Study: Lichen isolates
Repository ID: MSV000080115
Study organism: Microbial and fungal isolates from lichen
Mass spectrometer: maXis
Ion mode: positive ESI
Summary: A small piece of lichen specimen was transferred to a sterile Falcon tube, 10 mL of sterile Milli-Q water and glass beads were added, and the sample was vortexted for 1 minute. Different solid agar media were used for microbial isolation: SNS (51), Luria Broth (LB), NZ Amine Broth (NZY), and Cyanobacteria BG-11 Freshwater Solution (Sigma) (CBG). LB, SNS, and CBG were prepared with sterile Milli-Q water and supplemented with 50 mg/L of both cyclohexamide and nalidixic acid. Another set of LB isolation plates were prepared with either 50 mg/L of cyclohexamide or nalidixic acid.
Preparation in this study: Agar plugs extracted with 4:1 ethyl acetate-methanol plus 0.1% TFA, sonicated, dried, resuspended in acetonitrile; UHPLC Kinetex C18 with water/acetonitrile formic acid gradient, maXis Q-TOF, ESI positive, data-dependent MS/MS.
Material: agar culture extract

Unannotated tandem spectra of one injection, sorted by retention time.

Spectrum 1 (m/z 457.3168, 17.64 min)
457.312,100|315.228,23|455.309,20|333.241,8|149.131,8|176.986,7|287.193,7|393.302,7|244.122,7|454.746,7|192.102,6|393.211,6|414.139,6|50.964,6|159.080,6|429.995,6|147.116,5|143.954,5

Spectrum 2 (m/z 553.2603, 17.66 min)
553.253,100|514.395,9|183.064,9|541.669,9|353.177,8|371.117,8|298.336,8|128.954,7|296.338,7|337.167,7|455.315,7|311.124,7|452.284,7|483.343,7|278.165,6|461.430,6|551.404,6|226.947,6

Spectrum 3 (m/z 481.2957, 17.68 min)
481.293,100|355.224,20|479.437,16|461.426,14|356.223,8|462.426,8|322.329,7|421.360,7|479.484,6|147.943,5|463.348,5|409.818,5|445.785,5|211.180,4|302.846,4|225.134,4|196.093,4|196.877,4

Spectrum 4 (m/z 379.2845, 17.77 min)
379.280,100|377.314,8|377.191,7|311.173,5|344.183,5|146.096,4|58.082,4|83.986,4|256.965,4|263.732,4|199.140,4|159.115,3|247.245,3|321.670,3|334.267,3|278.182,3|376.331,3|187.941,3

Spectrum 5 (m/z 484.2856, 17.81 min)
484.281,100|481.290,78|482.293,77|355.223,13|447.287,12|441.280,12|466.274,11|430.926,11|465.334,10|173.829,10|464.196,10|263.180,9|254.242,9|338.041,9|363.447,9|425.354,8|425.707,8|203.063,8

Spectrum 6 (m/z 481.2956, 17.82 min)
481.291,100|479.439,25|356.227,16|461.426,15|421.363,10|441.301,9|462.428,9|355.224,9|379.290,8|321.322,7|479.343,6|479.266,6|419.312,6|353.293,5|440.263,5|461.323,5|466.686,4|383.968,4

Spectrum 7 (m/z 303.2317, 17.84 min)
303.228,100|301.140,10|210.900,5|197.931,5|261.141,5|47.068,4|280.017,4|252.262,4|174.046,4|212.907,4|289.312,4|267.299,4|276.859,4|289.996,4|294.686,4|295.154,4|296.780,4|254.797,4

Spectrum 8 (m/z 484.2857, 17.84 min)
484.281,100|481.293,13|482.297,7|447.286,4|441.290,4|442.301,3|151.023,2|336.834,2|404.279,2|125.107,2|337.389,2|101.874,2|307.128,2|185.211,2|241.734,2|381.693,2|338.242,2|448.537,2

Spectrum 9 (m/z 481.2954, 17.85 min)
479.438,100|481.291,93|439.320,30|461.431,26|441.291,25|478.428,17|393.116,17|378.213,17|411.349,16|260.076,15|478.337,15|344.726,14|222.857,14|313.192,14|165.169,14|322.320,14|379.291,14|479.283,14

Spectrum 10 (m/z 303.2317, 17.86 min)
303.229,100|301.146,7|289.702,3|222.991,3|192.942,3|238.167,3|282.718,3|155.920,2|68.073,2|230.127,2|233.119,2|221.276,2|236.128,2|106.146,2|147.918,2|171.994,2|223.839,2|211.082,2

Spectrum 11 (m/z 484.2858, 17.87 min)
484.280,100|481.291,12|481.437,12|447.279,12|355.263,11|482.259,11|442.293,10|481.346,8|395.341,8|441.296,7|257.250,7|398.474,7|406.207,6|461.690,6|241.112,6|242.127,6|374.025,6|482.306,6

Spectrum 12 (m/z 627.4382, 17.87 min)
325.208,100|627.433,39|326.214,17|624.623,15|625.627,9|165.138,7|325.253,7|477.267,7|293.062,7|155.096,7|223.113,7|608.255,6|278.170,6|501.182,6|321.185,6|500.162,6|535.457,6|156.980,6

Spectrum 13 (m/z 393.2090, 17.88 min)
393.205,100|375.199,19|158.157,12|325.211,11|376.207,11|146.106,10|195.096,10|227.159,10|207.123,10|339.156,10|391.297,10|175.085,10|374.252,9|377.316,9|349.186,9|129.973,9|233.159,9|190.904,9

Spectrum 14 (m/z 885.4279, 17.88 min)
608.251,100|609.254,51|610.261,24|325.205,21|627.257,13|626.269,12|606.252,11|882.516,10|405.288,9|883.495,8|498.121,8|456.305,8|406.154,7|440.331,7|473.418,7|568.750,7|607.252,7|468.205,7

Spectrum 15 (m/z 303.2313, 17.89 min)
303.229,100|301.134,9|254.162,8|263.105,7|205.070,7|194.941,7|228.015,7|172.961,6|192.185,6|121.088,6|283.177,6|134.046,6|226.000,6|242.242,6|123.147,5|186.030,5|107.124,5|155.178,5

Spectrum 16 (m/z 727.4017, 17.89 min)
375.191,100|376.195,20|255.098,15|394.205,6|393.201,6|727.403,5|685.436,4|256.102,4|273.110,3|377.188,3|308.114,3|319.141,3|449.295,3|190.182,3|723.248,3|427.247,3|686.465,3|279.718,3

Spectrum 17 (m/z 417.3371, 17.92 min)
375.191,100|393.200,23|399.320,21|376.193,16|255.099,13|400.322,12|349.179,10|279.209,8|377.197,8|256.121,7|381.313,7|395.108,6|378.198,6|417.338,6|377.093,6|240.101,6|222.094,6|208.950,5

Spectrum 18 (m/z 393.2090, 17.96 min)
393.209,100|325.215,18|391.290,15|377.322,12|326.220,11|295.233,10|67.938,9|235.249,9|368.209,9|240.149,9|173.128,9|223.143,9|376.300,9|377.077,9|219.172,8|375.166,8|131.081,8|175.119,8

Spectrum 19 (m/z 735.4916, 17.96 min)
735.483,100|164.006,21|597.500,14|226.951,13|177.021,11|282.340,10|680.796,9|375.198,9|288.206,9|612.903,9|430.706,9|495.553,8|483.833,8|181.157,8|309.190,8|435.191,8|546.330,8|547.322,8

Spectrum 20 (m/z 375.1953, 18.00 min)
375.193,100|255.098,11|373.160,11|110.917,9|373.219,8|305.161,7|256.778,7|106.087,7|331.990,7|180.991,6|266.211,6|177.925,6|232.070,6|258.903,6|333.104,6|158.962,5|224.134,5|154.995,5

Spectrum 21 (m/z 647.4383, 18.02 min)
647.435,100|608.253,44|609.264,18|626.246,17|226.954,14|579.306,12|445.176,9|627.254,9|278.182,9|293.256,9|314.077,9|606.263,8|218.915,8|605.784,8|150.132,8|605.383,8|317.997,8|330.096,8

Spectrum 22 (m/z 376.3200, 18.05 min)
376.317,100|255.103,11|169.821,10|224.769,9|85.910,8|365.670,7|65.008,7|119.038,7|253.268,7|298.150,7|310.195,7|331.873,7|207.976,7|303.851,7|267.215,7|373.294,7|136.121,7|142.069,7

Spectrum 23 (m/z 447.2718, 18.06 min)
379.282,100|380.283,25|383.964,6|445.318,6|189.165,6|119.049,5|374.418,5|445.275,5|125.120,5|226.943,5|382.296,5|407.451,5|141.166,5|197.134,5|371.186,5|173.076,5|225.049,5|427.342,5

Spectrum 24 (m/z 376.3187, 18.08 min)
376.319,100|251.178,32|235.148,14|234.148,14|358.372,14|135.117,13|158.110,13|173.008,13|183.840,13|307.260,13|195.109,12|156.037,11|162.048,11|183.115,11|244.032,11|123.111,11|279.152,11|177.166,11

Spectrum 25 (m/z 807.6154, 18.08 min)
379.281,100|451.316,60|452.322,30|380.282,26|381.281,16|379.327,15|226.950,11|455.321,10|453.325,9|369.214,8|289.298,8|805.697,8|79.036,7|379.216,7|158.959,7|454.309,7|151.841,7|456.319,7

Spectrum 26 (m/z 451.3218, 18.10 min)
451.316,100|449.296,14|375.310,12|384.475,11|173.107,10|249.168,10|437.756,9|195.118,9|251.198,9|323.025,9|389.392,8|362.017,8|396.272,8|221.134,7|380.298,7|135.078,7|171.120,7|178.079,7

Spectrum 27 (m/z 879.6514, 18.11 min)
451.317,100|452.321,21|879.649,10|217.111,8|453.323,6|226.954,6|451.006,5|379.281,5|455.296,4|158.962,4|459.384,4|469.321,4|228.135,3|580.338,3|608.304,3|454.275,3|877.290,3|253.230,3

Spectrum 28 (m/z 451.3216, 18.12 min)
251.178,100|120.981,68|317.968,68|413.212,65|243.936,63|380.285,63|449.208,62|376.323,59|385.173,59|375.299,58|449.378,58|225.166,57|411.761,57|240.232,55|286.209,55|449.726,55|128.119,53|409.031,53

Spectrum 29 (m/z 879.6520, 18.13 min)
451.317,100|452.320,29|879.644,11|453.322,9|217.102,7|608.257,6|455.309,6|455.253,5|449.390,5|492.336,4|454.315,4|226.953,4|263.137,4|277.223,4|609.246,3|260.233,3|368.801,3|468.760,3

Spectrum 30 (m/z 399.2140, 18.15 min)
399.210,100|397.306,11|180.074,9|349.208,8|195.004,8|381.296,8|193.122,8|331.142,8|383.001,8|155.076,7|158.959,7|379.306,7|396.292,7|164.104,6|197.970,6|142.938,6
